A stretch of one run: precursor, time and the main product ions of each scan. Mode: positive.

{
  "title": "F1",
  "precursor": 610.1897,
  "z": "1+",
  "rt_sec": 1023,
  "mzs": [355.070, 285.010, 221.084, 299.062, 149.045, 281.052, 239.095, 400.985, 415.037, 184.073, 418.996, 344.977, 266.999, 167.055, 225.043, 268.978, 425.327, 326.966, 373.082, 104.107, 339.040, 489.050, 371.102],
  "intensities": [100, 33, 25, 19, 16, 14, 14, 13, 9, 8, 7, 5, 4, 4, 2, 2, 2, 2, 1, 1, 1, 1, 1]
}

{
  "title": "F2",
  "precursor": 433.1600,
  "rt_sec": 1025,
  "mzs": [98.984, 433.155, 377.092, 244.998, 147.117, 321.029, 210.950, 208.953, 117.010, 223.053, 215.144, 279.116, 147.021, 271.206, 225.044, 189.164, 159.081, 163.017, 241.062, 151.016, 226.051, 95.026, 212.948, 313.275, 226.067, 97.066, 181.025, 332.018, 347.084, 310.703, 261.193, 104.992, 298.971, 228.762, 111.134, 304.258],
  "intensities": [100, 73, 24, 23, 14, 14, 9, 7, 7, 5, 4, 3, 3, 3, 3, 3, 2, 2, 2, 2, 2, 1, 1, 1, 1, 1, 1, 1, 1, 1, 1, 1, 1, 1, 1, 1]
}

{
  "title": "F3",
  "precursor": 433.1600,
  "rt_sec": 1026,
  "mzs": [320.878, 335.182, 377.125, 322.863, 415.287, 279.074, 388.336, 275.094, 416.198, 313.260, 271.231, 318.948, 210.945, 140.958, 323.871, 373.197, 378.209, 321.878, 387.381, 215.171, 288.911, 223.042, 127.091, 370.232, 414.399, 244.954, 345.040, 208.932, 423.935, 269.074, 397.165, 343.980, 369.156, 199.198, 352.344, 224.091],
  "intensities": [100, 66, 63, 55, 21, 21, 16, 14, 12, 11, 10, 9, 8, 8, 8, 8, 7, 7, 7, 7, 7, 6, 6, 5, 5, 4, 4, 4, 4, 3, 3, 3, 3, 3, 2, 2]
}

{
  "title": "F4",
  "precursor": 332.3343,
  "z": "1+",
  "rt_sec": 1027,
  "mzs": [287.197, 290.275, 315.204, 269.258, 314.234, 240.293, 214.227, 255.131, 119.153, 272.162, 297.173, 185.132, 291.155, 254.229, 287.970, 226.926, 253.114, 169.051, 213.113, 296.178, 289.016, 270.164, 91.110, 220.944, 256.063, 244.304, 304.287, 278.094, 176.047, 243.075, 150.995, 160.100, 204.049, 230.285, 220.198, 222.207],
  "intensities": [100, 54, 53, 43, 28, 22, 21, 16, 15, 15, 14, 13, 13, 10, 8, 8, 8, 8, 8, 6, 6, 5, 5, 5, 5, 4, 4, 4, 3, 3, 3, 3, 3, 3, 3, 3]
}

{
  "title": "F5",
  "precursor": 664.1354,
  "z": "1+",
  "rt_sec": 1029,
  "mzs": [621.502, 646.663, 608.460, 647.494, 607.590, 604.442, 619.512, 645.681, 184.016, 549.549, 606.495, 629.683, 552.468, 618.507, 565.409, 566.438, 479.488, 518.396, 653.568, 470.408, 601.421, 405.951, 583.401, 622.416, 605.479, 564.515, 628.052, 620.258, 546.964, 323.281, 492.453, 321.331, 603.610, 397.276, 529.598, 458.287],
  "intensities": [100, 69, 59, 56, 26, 25, 24, 18, 16, 16, 16, 15, 14, 13, 12, 12, 11, 11, 11, 10, 10, 8, 7, 7, 7, 6, 6, 6, 6, 5, 5, 5, 5, 5, 5, 5]
}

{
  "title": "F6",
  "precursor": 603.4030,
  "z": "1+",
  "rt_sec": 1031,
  "mzs": [545.335, 518.322, 585.378, 319.185, 559.942, 265.308, 586.393, 546.203, 263.241, 558.126, 321.360, 543.182, 515.512, 556.125, 505.348, 529.543, 491.178, 581.368, 469.446, 410.247],
  "intensities": [100, 15, 9, 3, 2, 2, 2, 2, 2, 2, 2, 2, 1, 1, 1, 1, 1, 1, 1, 1]
}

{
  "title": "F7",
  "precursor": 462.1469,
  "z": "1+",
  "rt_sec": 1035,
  "mzs": [434.158, 100.112, 359.030, 433.155, 378.098, 280.117, 244.997, 97.064, 341.018, 322.034, 185.097, 341.307, 203.777, 191.031, 199.875, 190.225, 346.958, 448.221, 168.814, 429.658, 189.923],
  "intensities": [100, 45, 16, 12, 11, 9, 8, 7, 7, 6, 6, 6, 5, 5, 5, 5, 5, 5, 5, 4, 4]
}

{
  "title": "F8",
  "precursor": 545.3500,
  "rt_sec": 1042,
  "mzs": [184.074, 104.107, 185.077, 105.110, 207.053, 146.982, 398.137, 339.283, 198.929],
  "intensities": [100, 39, 14, 8, 6, 6, 4, 3, 3]
}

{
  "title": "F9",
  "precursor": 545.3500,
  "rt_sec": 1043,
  "mzs": [528.397, 527.359, 184.022, 500.287, 486.293, 482.222, 459.385, 487.270, 469.163, 485.360, 529.327, 341.322, 207.077, 471.357, 510.181, 444.729, 375.229, 464.476, 457.401, 413.458, 509.353, 451.400, 423.292, 185.072, 508.716, 339.377, 125.025, 337.312, 371.340, 427.145, 267.325, 386.321, 360.240, 493.447, 404.368, 211.095],
  "intensities": [100, 70, 29, 16, 9, 8, 6, 5, 5, 4, 4, 3, 3, 3, 3, 3, 2, 2, 2, 2, 2, 2, 2, 2, 2, 2, 2, 1, 1, 1, 1, 1, 1, 1, 1, 1]
}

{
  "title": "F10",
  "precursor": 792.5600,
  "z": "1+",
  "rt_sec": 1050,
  "mzs": [607.571, 606.606, 605.583, 774.690, 651.595, 775.686, 608.500, 711.751],
  "intensities": [100, 15, 14, 7, 5, 3, 2, 1]
}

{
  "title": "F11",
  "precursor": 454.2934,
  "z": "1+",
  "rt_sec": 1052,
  "mzs": [313.209, 436.269, 409.303, 437.282, 391.399, 314.023, 408.299, 394.167],
  "intensities": [100, 16, 11, 5, 5, 3, 2, 1]
}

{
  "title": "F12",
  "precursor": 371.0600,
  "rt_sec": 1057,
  "mzs": [195.036, 116.968, 329.008, 310.997, 268.950, 371.055, 353.044, 159.015, 192.897, 118.984, 161.031, 295.002, 252.955],
  "intensities": [100, 15, 11, 10, 8, 5, 4, 3, 2, 2, 2, 2, 2]
}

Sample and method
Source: Mus musculus
Mass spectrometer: LTQ Orbitrap Velos
Study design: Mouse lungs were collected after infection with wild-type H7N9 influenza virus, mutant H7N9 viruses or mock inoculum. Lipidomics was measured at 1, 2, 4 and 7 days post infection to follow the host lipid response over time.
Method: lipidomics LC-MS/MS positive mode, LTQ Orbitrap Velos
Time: 2 days
Material: lung
Project: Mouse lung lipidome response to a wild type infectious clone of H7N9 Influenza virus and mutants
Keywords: omics, lipidomics, H7N9
MassIVE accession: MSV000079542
